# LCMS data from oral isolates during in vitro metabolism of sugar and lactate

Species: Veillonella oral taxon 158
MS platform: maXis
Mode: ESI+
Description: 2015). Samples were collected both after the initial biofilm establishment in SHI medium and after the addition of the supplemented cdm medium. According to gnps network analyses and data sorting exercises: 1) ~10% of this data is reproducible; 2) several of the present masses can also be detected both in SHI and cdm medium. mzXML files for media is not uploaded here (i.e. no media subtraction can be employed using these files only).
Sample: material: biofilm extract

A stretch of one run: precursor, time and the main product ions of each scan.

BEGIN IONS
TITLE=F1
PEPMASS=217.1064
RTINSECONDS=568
97.9949 6
133.9911 6
134.9419 5
151.0250 8
166.9959 8
176.9886 6
189.0761 6
201.1252 10
215.0235 10
217.1044 100
END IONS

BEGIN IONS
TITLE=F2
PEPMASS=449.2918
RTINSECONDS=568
107.0486 16
193.0899 14
199.0926 12
315.1970 14
323.2220 15
391.1918 13
426.3056 14
429.8096 13
441.1306 15
449.2880 100
END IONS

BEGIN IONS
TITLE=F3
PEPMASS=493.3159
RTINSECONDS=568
105.0667 13
151.9460 13
190.0489 15
249.1797 13
306.8543 15
346.2377 13
390.2673 13
473.2795 18
491.3472 13
493.3144 100
END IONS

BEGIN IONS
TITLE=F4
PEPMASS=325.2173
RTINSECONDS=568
151.0813 81
154.9438 85
173.1552 99
231.0710 81
253.0905 88
261.0740 70
289.0886 100
303.2879 80
304.2661 84
307.2240 72
END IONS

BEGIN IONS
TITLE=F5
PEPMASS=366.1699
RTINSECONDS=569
130.1585 14
143.1186 13
165.9781 9
194.0080 20
199.1810 100
200.1844 11
237.0153 29
238.0191 8
325.2130 8
366.1699 8
END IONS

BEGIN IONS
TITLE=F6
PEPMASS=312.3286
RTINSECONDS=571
101.9527 14
155.0851 11
156.0930 12
193.0789 15
207.9562 12
247.2547 13
253.1381 12
266.9985 11
299.2500 12
312.3267 100
END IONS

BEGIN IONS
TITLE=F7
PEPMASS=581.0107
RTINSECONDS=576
155.1001 15
164.0746 14
315.1797 14
324.2107 16
353.6991 15
377.7494 15
551.6557 14
577.6343 14
578.6556 23
581.0070 100
END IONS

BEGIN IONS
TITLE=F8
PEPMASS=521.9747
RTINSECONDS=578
104.0270 20
166.0943 20
185.0777 19
221.1367 24
232.1454 23
236.1511 20
299.8220 27
314.6677 21
520.3032 73
521.9718 100
END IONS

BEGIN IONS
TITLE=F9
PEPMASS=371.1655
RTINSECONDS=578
169.9409 64
194.1563 70
238.9885 68
262.2494 70
319.1245 72
324.3278 100
325.3297 66
335.2993 92
351.1809 87
369.2180 63
END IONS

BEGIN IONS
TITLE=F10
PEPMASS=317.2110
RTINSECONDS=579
113.0970 8
158.1010 7
185.1264 7
215.0149 8
216.1545 7
258.2746 11
271.1892 9
272.1154 8
274.2172 9
317.2079 100
END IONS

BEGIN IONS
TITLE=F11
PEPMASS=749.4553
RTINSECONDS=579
199.1237 58
221.1372 55
292.2375 55
365.1374 87
406.2915 100
699.9113 54
707.1837 57
707.2830 60
708.2993 59
747.3520 86
END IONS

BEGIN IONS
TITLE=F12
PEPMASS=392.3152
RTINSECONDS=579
218.1105 13
227.8726 13
231.0137 16
269.9399 17
309.0024 13
325.2004 14
330.1032 14
340.0043 15
370.7653 15
392.3122 100
END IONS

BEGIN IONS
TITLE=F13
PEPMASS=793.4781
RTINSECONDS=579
147.0963 16
253.1445 16
366.1379 19
749.4421 22
749.9350 24
750.4363 15
750.9586 23
751.4570 15
756.4509 21
793.4686 100
END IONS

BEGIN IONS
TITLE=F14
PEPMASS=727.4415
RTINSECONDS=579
221.1425 10
365.1371 12
381.1049 11
388.2844 12
389.2854 11
667.4888 10
705.2868 11
723.4944 13
725.4557 17
727.4310 100
END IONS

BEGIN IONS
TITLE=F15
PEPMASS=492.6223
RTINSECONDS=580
218.0930 54
236.1082 52
248.1350 52
296.1219 75
347.8546 52
372.9490 59
383.1592 79
446.2747 52
447.1734 57
490.9525 100
END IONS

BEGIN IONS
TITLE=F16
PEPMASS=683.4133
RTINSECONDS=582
243.1538 11
341.2064 17
342.2082 12
365.1366 32
366.1400 15
470.5738 6
581.7937 6
628.9891 7
680.4454 6
683.4081 100
END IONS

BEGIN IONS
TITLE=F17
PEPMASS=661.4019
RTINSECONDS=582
155.0938 11
177.1080 11
341.2109 17
365.1365 29
366.1472 9
610.5882 12
646.3115 9
658.6594 10
659.0023 19
661.3937 100
END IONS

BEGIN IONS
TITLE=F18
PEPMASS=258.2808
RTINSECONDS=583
130.0628 7
175.0298 5
205.0935 5
207.1192 6
240.2670 6
242.9863 7
246.0953 8
256.2994 29
258.2776 100
END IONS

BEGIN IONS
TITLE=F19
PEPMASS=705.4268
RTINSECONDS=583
184.0721 17
224.9471 8
365.1332 9
366.1408 9
388.2848 9
563.5268 9
564.5476 11
644.0027 11
645.3712 9
705.4222 100
END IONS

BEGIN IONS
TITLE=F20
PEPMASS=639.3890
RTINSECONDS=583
121.0658 8
243.1414 13
265.1743 15
271.9810 8
303.1775 9
341.2085 36
342.2103 12
463.2589 9
619.3384 9
639.3828 100
END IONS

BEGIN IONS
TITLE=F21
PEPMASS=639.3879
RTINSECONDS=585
135.0809 5
160.0589 4
221.0301 4
339.1609 4
341.2069 13
431.9087 4
636.3590 5
636.8668 5
637.3907 6
639.3813 100
END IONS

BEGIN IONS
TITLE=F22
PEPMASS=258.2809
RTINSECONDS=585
136.0401 6
145.1189 5
188.9669 5
216.0785 6
216.9102 5
218.9373 6
224.0941 6
234.9324 5
256.2985 25
258.2787 100
END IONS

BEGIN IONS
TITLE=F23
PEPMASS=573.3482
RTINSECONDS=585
177.1066 12
265.1321 11
289.1871 11
372.1808 10
531.3022 10
535.2684 10
552.4215 10
560.2701 12
570.3325 11
573.3409 100
END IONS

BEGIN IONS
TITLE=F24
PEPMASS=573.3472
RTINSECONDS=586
133.0844 12
173.0867 10
177.1132 13
221.1395 10
247.2012 9
333.2093 15
407.1557 8
485.9233 7
508.1733 9
573.3422 100
END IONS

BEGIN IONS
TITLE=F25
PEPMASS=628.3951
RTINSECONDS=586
135.0045 19
165.0932 14
324.9793 19
325.1606 47
325.2100 25
327.2278 100
328.1824 14
328.2336 34
595.3538 47
628.3859 20
END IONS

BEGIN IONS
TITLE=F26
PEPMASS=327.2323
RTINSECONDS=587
137.0121 11
159.1136 10
160.9944 10
164.0440 10
285.2808 10
287.3152 10
303.1808 14
325.1639 29
325.2147 23
327.2298 100
END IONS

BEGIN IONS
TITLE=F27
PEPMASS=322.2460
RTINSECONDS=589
97.9931 24
185.1617 30
219.0551 23
245.2250 27
264.9507 33
281.1084 27
303.2329 40
304.2407 24
305.2324 23
322.2450 100
END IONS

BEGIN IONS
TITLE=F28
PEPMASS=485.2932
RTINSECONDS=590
179.0014 13
220.0784 13
365.1427 12
383.1488 15
401.1590 16
406.2047 12
432.5169 14
461.2562 14
482.7831 12
485.2930 100
END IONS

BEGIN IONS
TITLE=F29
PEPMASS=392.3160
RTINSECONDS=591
152.0640 10
167.9944 10
199.0985 10
248.0755 10
301.1502 10
332.1676 10
337.1737 12
371.1603 10
390.2996 13
392.3123 100
END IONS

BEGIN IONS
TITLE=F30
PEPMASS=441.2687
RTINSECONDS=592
133.0921 66
189.1612 65
196.9700 69
281.1751 82
298.1118 67
307.9155 66
357.0795 85
373.7451 85
425.1811 85
438.7560 100
END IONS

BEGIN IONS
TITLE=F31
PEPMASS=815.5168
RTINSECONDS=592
184.0724 55
185.0805 14
284.9755 15
385.8495 16
397.1903 12
603.4196 12
801.2234 11
812.6431 13
813.6937 16
815.5121 100
END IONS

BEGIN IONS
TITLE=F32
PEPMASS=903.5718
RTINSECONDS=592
320.9580 13
351.0914 17
436.8987 13
535.9594 13
575.2453 12
596.0942 14
638.1812 13
679.0667 13
819.1293 13
903.5638 100
END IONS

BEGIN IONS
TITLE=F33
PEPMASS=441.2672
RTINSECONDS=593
127.1492 67
133.0852 68
147.0867 77
177.1134 77
244.1044 67
331.1674 68
355.2205 100
362.2352 74
381.2350 74
417.2492 72
END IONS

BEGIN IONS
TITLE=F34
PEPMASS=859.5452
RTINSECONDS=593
301.0226 10
322.2394 12
418.0912 10
486.8586 11
502.8624 10
602.7552 12
616.8844 10
696.8195 10
854.9063 10
859.5374 100
END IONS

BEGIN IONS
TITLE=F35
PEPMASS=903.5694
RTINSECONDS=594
370.9189 13
466.9028 13
488.8895 12
715.8124 13
792.3311 19
808.5129 13
810.0472 12
825.8131 17
855.4941 13
903.5641 100
END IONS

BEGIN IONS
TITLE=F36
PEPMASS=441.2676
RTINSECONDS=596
152.1523 6
189.0928 7
221.1277 7
232.1283 7
280.8881 6
297.0132 7
371.9581 10
418.2089 7
420.7360 7
441.2645 100
END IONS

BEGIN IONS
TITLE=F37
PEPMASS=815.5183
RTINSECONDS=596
107.9711 4
135.0114 4
137.0051 4
184.0727 19
556.8036 4
564.2812 4
732.8281 4
811.6504 7
813.6899 5
815.5125 100
END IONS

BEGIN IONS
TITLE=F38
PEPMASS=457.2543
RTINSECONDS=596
150.0876 13
164.1088 17
165.1086 14
178.1207 13
221.1709 22
236.1667 18
285.1350 34
325.0892 13
383.1411 14
457.2525 100
END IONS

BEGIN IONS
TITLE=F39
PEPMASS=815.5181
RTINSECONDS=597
184.0738 12
185.0811 5
259.1197 3
379.0889 3
392.2991 3
414.1044 3
430.2311 3
685.2625 3
744.6634 3
815.5128 100
END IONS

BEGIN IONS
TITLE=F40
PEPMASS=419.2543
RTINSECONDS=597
155.0678 9
205.8951 9
214.1271 12
257.1454 11
356.1173 10
359.2262 13
384.0377 9
388.9243 10
399.7661 10
419.2496 100
END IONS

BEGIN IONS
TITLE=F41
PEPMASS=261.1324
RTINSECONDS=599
157.9534 8
163.0260 6
207.0504 7
212.0892 6
220.9325 5
221.1573 6
243.2127 6
259.2190 6
259.2811 17
261.1309 100
END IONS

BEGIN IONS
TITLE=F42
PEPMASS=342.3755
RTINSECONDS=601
172.9453 7
174.1835 12
202.2172 7
204.1027 10
230.2456 9
231.2467 8
284.9452 10
324.3576 8
325.0138 7
342.3733 100
END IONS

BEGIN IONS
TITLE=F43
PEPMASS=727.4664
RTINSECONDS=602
399.2076 3
406.3731 3
419.1850 4
494.9230 3
586.5313 4
589.5399 4
630.8369 3
649.4975 3
725.9214 3
727.4576 100
END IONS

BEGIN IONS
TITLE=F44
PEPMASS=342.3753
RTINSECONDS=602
153.0767 8
158.0960 8
174.1820 8
179.0893 8
184.9478 10
212.2341 9
230.2442 8
239.0192 10
340.3493 9
342.3728 100
END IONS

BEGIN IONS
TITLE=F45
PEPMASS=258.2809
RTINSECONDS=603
119.9691 11
169.1997 9
172.1794 8
185.0453 9
219.1246 11
226.0857 13
237.1155 8
240.2670 11
256.1840 12
258.2787 100
END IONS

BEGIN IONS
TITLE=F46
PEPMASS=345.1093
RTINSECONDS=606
156.1377 17
157.1383 6
286.9494 3
303.7183 4
331.2417 3
331.2630 3
333.2240 3
343.2067 4
343.3712 5
345.1057 100
END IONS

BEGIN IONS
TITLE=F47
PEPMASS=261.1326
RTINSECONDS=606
97.9655 8
137.1333 8
138.0321 9
214.0036 10
221.1278 9
227.1283 8
245.1066 9
246.1078 10
259.2804 18
261.1300 100
END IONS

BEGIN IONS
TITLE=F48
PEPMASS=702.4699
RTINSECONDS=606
111.0073 4
156.1329 4
184.0727 15
345.1034 10
379.1513 8
380.3506 100
381.3512 24
382.3568 6
546.3430 5
642.0886 5
END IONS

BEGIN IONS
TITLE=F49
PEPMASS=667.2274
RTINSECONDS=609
156.1402 9
343.2251 10
345.1061 100
346.1102 34
346.2780 6
347.1021 11
348.0948 6
548.8818 6
581.7650 6
665.1981 6
END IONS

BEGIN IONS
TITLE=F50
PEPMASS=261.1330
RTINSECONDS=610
105.0384 7
123.1264 6
150.0462 6
218.9875 7
220.9445 6
227.1374 6
259.1231 7
259.1607 6
259.2835 18
261.1310 100
END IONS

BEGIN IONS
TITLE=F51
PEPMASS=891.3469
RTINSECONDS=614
270.3150 47
271.3163 9
366.8862 11
540.0124 9
561.2505 9
622.0285 100
623.0281 17
702.5204 9
763.6169 9
802.7172 9
END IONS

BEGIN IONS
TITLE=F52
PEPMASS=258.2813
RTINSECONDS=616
107.0488 12
110.9738 15
145.0902 17
165.1599 11
216.9806 11
217.9432 15
224.9411 11
225.1591 17
240.1992 11
258.2784 100
END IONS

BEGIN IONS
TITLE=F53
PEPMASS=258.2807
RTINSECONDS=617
130.9995 8
143.0430 9
180.1134 4
203.9577 11
204.1767 6
217.0362 10
226.1245 9
245.1003 8
251.1221 7
258.2790 100
END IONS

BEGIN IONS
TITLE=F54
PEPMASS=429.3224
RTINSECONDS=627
187.1111 57
226.9482 57
271.0135 68
307.3150 66
311.2996 90
313.2007 100
373.6565 60
377.1925 58
412.3162 61
427.3487 56
END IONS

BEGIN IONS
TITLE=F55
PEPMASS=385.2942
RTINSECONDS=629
172.1167 11
189.0462 12
313.2112 15
316.9451 13
325.2183 15
327.2301 25
331.1744 15
343.0938 14
345.2574 11
385.2910 100
END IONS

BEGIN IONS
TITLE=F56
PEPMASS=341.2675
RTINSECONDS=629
157.0218 15
163.0183 13
192.9628 15
227.1791 12
254.1112 14
270.9741 13
300.9981 12
301.8931 13
323.0649 13
341.2658 100
END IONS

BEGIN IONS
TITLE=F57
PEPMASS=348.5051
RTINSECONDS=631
97.9714 76
180.8861 76
184.0800 83
216.9628 81
220.9206 75
222.9039 96
270.3177 90
291.2585 89
307.1999 76
312.2363 100
END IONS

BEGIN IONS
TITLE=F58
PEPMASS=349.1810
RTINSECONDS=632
109.1073 8
205.9721 9
242.1307 10
257.0447 7
273.2163 9
284.8847 8
288.3145 7
309.2159 9
335.2979 8
349.1773 100
END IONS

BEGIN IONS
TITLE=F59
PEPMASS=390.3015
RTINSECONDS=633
131.9740 84
180.9611 90
194.9335 88
210.0220 91
235.9339 86
251.9617 100
282.8327 86
326.9866 87
341.0143 90
370.7615 83
END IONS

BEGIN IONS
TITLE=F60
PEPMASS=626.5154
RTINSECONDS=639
322.2735 15
323.2751 24
324.2764 12
325.2139 8
327.2286 100
328.2328 32
329.2047 5
329.2421 6
623.0302 12
624.0303 7
END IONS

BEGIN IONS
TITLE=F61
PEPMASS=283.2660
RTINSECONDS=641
111.1164 87
157.0943 81
158.9782 76
159.1138 100
180.1003 89
215.1991 94
243.2316 77
250.0072 95
256.2670 87
281.1887 82
END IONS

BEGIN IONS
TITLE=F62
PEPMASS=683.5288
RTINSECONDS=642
308.2224 16
338.2354 100
339.2395 25
344.2457 28
356.2479 19
380.2301 14
382.2260 16
384.2391 59
386.2369 21
683.5248 84
END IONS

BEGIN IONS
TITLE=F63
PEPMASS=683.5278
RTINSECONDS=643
322.2665 24
338.2366 100
339.2409 33
356.2450 32
357.2430 23
384.2414 59
386.2389 31
637.5128 38
639.4993 26
683.5231 48
END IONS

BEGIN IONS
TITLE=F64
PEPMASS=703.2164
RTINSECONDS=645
116.0522 25
172.1166 38
184.0725 53
185.0785 18
383.0699 100
384.0671 23
385.0705 34
563.5375 19
644.0096 15
701.5268 11
END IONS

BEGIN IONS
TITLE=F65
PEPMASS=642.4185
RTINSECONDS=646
172.1134 99
292.1492 50
322.2677 71
343.1320 100
344.1289 53
345.1147 46
359.1169 35
360.1396 40
361.1260 44
487.0780 35
END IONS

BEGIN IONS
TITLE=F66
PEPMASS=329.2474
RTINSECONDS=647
132.9888 12
195.9491 9
237.2228 8
247.1611 8
286.3091 51
305.0447 9
311.2913 9
319.9926 16
327.2281 53
329.2455 100
END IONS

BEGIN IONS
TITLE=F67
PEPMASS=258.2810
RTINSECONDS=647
91.0557 23
133.9061 18
149.0434 17
188.1308 16
194.9753 19
200.9196 16
217.1536 18
218.1695 22
248.1006 27
258.2797 100
END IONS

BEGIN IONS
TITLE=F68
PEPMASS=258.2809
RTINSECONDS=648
95.0855 21
96.9282 16
166.0639 19
173.1287 20
208.9678 18
217.1154 19
218.9138 16
236.1236 17
240.2718 17
258.2776 100
END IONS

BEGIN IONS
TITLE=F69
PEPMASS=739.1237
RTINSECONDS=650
116.0512 19
172.1146 100
184.0719 8
343.2155 8
401.0214 26
402.0158 14
403.0215 20
616.3353 8
682.7067 8
739.1130 39
END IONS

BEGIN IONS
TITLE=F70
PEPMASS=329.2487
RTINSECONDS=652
187.1465 13
242.1647 13
286.3110 100
287.3040 11
300.1424 11
304.2837 11
306.8964 13
310.3121 13
327.2285 52
329.2439 41
END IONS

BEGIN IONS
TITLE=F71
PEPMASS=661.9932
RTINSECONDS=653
331.7975 14
359.1996 17
376.3040 14
387.0856 14
521.4498 15
554.5093 14
614.8538 14
627.4622 15
659.9791 100
660.2534 15
END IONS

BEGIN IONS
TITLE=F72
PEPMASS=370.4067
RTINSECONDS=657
133.1035 14
162.9447 15
202.2195 17
230.2420 32
284.1653 17
309.2229 15
337.7403 17
339.9970 14
352.3940 14
370.4038 100
END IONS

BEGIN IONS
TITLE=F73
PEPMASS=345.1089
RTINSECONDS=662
122.0928 8
156.1353 32
163.0743 11
176.9439 8
211.1484 6
238.0296 9
259.2383 8
286.3111 6
343.3337 9
345.1053 100
END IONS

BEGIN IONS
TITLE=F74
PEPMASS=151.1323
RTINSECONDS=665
120.0818 14
134.0961 43
135.1046 100
136.1071 17
151.1305 20
END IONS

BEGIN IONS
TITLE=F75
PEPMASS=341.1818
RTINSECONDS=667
147.0023 8
183.1161 8
245.0835 8
254.0543 7
286.7118 7
287.1298 8
303.2303 8
327.8258 10
339.1854 10
341.1774 100
END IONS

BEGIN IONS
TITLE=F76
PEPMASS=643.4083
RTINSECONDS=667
217.0246 8
326.2063 8
341.1778 100
342.1831 16
343.1818 15
345.1109 14
346.1050 8
360.1872 10
435.1992 7
640.5264 7
END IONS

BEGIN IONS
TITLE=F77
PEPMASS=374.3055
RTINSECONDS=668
123.0777 6
245.0504 9
251.9269 6
272.0596 6
276.0791 6
317.1748 12
318.0622 6
334.0999 8
341.1759 10
374.3026 100
END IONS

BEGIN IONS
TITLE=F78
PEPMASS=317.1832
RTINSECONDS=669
133.0346 15
163.1479 16
169.0547 15
182.1061 18
193.0900 16
246.8669 15
261.1193 19
275.1441 17
279.2274 17
317.1788 100
END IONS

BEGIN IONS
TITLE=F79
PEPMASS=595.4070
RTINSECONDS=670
133.1035 6
301.1997 18
317.1791 100
318.1778 22
325.2165 6
335.1887 36
336.1897 9
337.2173 6
338.9922 7
407.7703 7
END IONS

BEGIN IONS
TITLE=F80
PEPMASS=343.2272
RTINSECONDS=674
135.0831 100
158.1561 75
163.0768 84
184.0719 82
273.1834 70
287.2307 79
296.7148 74
304.2768 77
322.1998 79
323.2187 93
END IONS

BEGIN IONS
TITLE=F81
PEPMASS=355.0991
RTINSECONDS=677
100.0746 7
111.1163 8
156.1381 100
157.1420 9
160.1042 7
295.0203 8
318.1900 8
336.3030 11
337.2686 8
355.0961 69
END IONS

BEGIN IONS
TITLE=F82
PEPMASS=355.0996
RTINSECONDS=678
156.1373 100
157.1413 11
167.1504 10
172.0958 7
202.9556 7
266.1277 7
285.1703 12
288.9163 7
296.2830 9
355.0974 16
END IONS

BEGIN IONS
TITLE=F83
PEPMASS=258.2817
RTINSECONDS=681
96.0894 27
131.0018 18
183.1038 18
201.9051 18
216.0872 21
236.9437 19
240.2638 24
255.8909 24
256.2699 19
258.2831 100
END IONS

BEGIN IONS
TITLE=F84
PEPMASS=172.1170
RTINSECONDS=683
116.0530 100
117.0572 41
130.0082 49
130.9699 41
132.0082 45
160.0866 45
END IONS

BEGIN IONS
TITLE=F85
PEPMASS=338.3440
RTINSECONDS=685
116.0529 31
172.1154 100
173.1175 28
END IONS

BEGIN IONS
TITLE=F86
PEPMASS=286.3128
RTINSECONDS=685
139.8899 4
151.1156 4
175.1504 5
176.1477 5
189.1610 4
199.1423 6
215.1768 4
252.9860 4
269.3024 5
286.3097 100
END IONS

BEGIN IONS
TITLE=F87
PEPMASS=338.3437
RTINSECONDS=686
109.1010 9
116.0519 27
117.0566 12
135.0044 7
172.1149 100
173.1160 25
184.0798 7
186.9177 8
250.2585 7
266.1503 8
END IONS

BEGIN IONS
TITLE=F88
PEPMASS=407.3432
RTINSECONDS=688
105.0668 15
184.0736 34
185.0776 19
264.2666 28
265.2699 15
345.2463 15
367.2443 26
368.2367 23
405.3467 19
407.3401 100
END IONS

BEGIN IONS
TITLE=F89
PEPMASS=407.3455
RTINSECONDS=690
184.0754 45
186.0807 10
229.9230 9
264.2700 21
269.2242 8
311.1892 8
327.2240 8
364.2615 12
376.2576 10
407.3402 100
END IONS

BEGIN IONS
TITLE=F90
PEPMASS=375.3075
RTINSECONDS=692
172.1166 90
228.9734 39
293.1814 47
294.9450 45
309.1948 40
311.1910 59
354.2568 46
354.3691 54
373.2267 50
375.3074 100
END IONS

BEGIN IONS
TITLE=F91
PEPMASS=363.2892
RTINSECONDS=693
125.0706 10
131.0041 9
148.1167 10
149.1065 12
253.8544 14
262.1752 10
292.9014 9
325.2135 18
343.0386 9
363.2857 100
END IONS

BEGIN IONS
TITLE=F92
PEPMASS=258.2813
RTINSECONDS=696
104.9648 70
128.9936 100
139.0744 53
162.0946 70
166.0714 58
196.9223 54
196.9782 54
203.1796 77
231.1377 57
237.1152 53
END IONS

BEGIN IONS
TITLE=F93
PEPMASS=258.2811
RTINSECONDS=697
119.0899 24
130.0831 17
153.9644 19
169.1038 19
193.0678 19
215.1958 19
221.1454 16
228.9764 27
254.0953 26
258.2793 100
END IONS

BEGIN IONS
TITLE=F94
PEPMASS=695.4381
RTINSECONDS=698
138.9290 9
180.9557 11
184.0692 10
235.1276 9
246.1420 10
367.1921 100
368.1955 42
385.2034 11
579.3574 9
607.1348 8
END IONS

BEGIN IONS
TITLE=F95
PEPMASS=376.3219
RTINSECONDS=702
171.1155 11
178.0016 13
230.8776 16
253.0843 12
285.1164 13
310.1333 12
374.2144 18
374.3122 12
374.3861 13
376.3193 100
END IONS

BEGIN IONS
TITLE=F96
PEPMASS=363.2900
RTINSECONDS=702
153.9891 4
209.9180 3
217.1152 3
221.1483 3
226.9504 3
286.9980 3
313.1160 4
333.2237 3
353.1750 3
363.2859 100
END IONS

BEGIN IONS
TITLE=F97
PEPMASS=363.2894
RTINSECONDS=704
154.9636 6
184.0771 6
187.0103 7
189.0160 5
229.0396 6
305.1521 6
327.2131 6
343.1922 7
351.6805 6
363.2867 100
END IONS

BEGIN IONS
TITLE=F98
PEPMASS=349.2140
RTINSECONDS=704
168.0005 4
218.1604 3
288.2549 4
306.2739 4
309.2185 33
310.2237 7
325.0818 3
327.2316 17
347.2233 3
349.2113 100
END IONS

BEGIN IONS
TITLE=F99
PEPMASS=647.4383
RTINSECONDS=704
264.2703 5
327.2140 5
343.1942 100
344.1957 17
345.1962 4
361.2048 23
362.2086 7
369.3562 5
509.4590 4
END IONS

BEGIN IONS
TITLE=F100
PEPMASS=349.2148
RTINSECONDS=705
189.1283 3
233.0692 3
250.1485 3
288.2387 6
306.2449 4
309.2189 17
310.2237 5
327.2349 8
347.2164 4
349.2102 100
END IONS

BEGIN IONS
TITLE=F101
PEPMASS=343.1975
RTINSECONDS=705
109.0990 12
137.1390 7
159.0132 7
170.9438 6
206.0578 10
211.0644 7
221.0508 8
305.2423 9
341.3009 7
343.1952 100
END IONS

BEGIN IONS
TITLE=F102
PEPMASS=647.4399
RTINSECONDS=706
327.2145 7
328.2257 5
343.1944 100
344.1974 26
347.1849 5
361.2024 12
362.2108 5
509.4553 8
644.0087 16
645.0218 6
END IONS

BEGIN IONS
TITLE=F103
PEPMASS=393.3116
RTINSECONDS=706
187.9260 5
226.2136 8
227.2182 5
282.2756 13
283.2981 5
345.2043 7
348.9913 6
360.6949 5
363.2033 5
393.3082 100
END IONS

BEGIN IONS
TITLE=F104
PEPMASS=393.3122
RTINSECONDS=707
168.1115 7
226.2192 6
256.2729 5
274.1347 6
282.2777 10
330.9932 6
351.2738 6
360.0034 5
361.2014 5
393.3071 100
END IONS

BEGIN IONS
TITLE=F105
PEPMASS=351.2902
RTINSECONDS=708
124.0133 7
149.0504 7
192.0735 8
253.2931 8
300.1628 7
309.2228 10
310.2205 20
328.2037 7
349.2064 31
351.2865 100
END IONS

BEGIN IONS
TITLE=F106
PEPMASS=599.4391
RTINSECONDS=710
319.1934 79
320.1991 9
321.1858 5
337.2041 100
338.2077 17
355.2139 4
360.2148 4
599.4349 11
END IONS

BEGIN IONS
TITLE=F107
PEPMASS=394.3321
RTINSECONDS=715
141.1096 10
154.9463 10
337.2647 13
347.1976 11
347.2903 18
351.3034 54
352.2725 9
352.3096 15
353.3432 9
394.3279 100
END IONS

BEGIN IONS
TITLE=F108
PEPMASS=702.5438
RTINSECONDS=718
184.0736 8
256.2642 23
328.3291 5
369.2089 21
370.2120 5
375.2260 100
376.2293 19
376.3188 39
377.3206 9
700.5160 13
END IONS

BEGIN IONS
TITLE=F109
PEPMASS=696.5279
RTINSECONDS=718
150.1240 14
256.2608 15
350.3025 21
365.2465 15
366.2709 28
369.2098 100
370.1842 18
370.2158 35
679.5684 17
696.5200 27
END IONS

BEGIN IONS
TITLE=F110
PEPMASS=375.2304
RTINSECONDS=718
172.1181 8
259.0811 10
313.1591 9
334.1544 11
334.2147 8
334.3327 8
335.1739 9
363.7325 8
372.2805 8
375.2268 100
END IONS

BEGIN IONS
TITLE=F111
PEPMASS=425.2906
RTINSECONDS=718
123.1167 11
238.0601 8
277.0918 8
281.1749 8
288.9264 8
337.2036 15
341.2972 10
350.3047 8
387.1796 9
425.2858 100
END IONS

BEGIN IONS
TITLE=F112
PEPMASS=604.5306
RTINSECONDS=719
165.0600 9
172.0618 9
278.1729 10
281.1415 10
323.2583 16
328.3194 13
350.3000 16
469.2015 9
602.4975 11
604.5267 100
END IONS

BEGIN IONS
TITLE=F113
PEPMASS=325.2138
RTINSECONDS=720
109.1011 33
123.1219 32
134.0903 39
231.0500 34
243.2406 34
267.2731 36
279.0898 34
286.3076 41
310.3148 100
311.2927 94
END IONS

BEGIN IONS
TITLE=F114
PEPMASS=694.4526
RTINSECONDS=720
184.0737 19
310.1930 14
337.2137 12
350.2908 12
365.1372 13
366.2725 12
367.2815 12
461.1664 13
691.5106 12
694.4448 100
END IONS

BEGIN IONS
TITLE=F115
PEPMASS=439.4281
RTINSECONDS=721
128.1417 13
157.1720 11
184.1907 12
195.1280 12
201.1934 34
202.2050 12
283.2649 26
317.2393 13
437.4336 12
439.4286 100
END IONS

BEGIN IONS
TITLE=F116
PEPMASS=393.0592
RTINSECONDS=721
111.0827 11
172.1171 100
173.1187 23
188.9673 42
204.0896 25
205.0805 12
325.2041 16
350.3005 21
372.4264 12
393.0541 77
END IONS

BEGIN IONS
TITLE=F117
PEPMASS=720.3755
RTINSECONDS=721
116.0516 16
172.1154 33
184.0734 33
204.0881 7
350.3022 40
351.3065 14
393.0547 100
394.0577 31
395.0519 25
717.5934 10
END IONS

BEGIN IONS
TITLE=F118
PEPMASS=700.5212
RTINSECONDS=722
173.0736 11
184.0706 42
256.2650 100
257.2628 18
377.3086 11
427.2496 14
439.9446 11
509.2191 12
563.5330 13
700.5131 68
END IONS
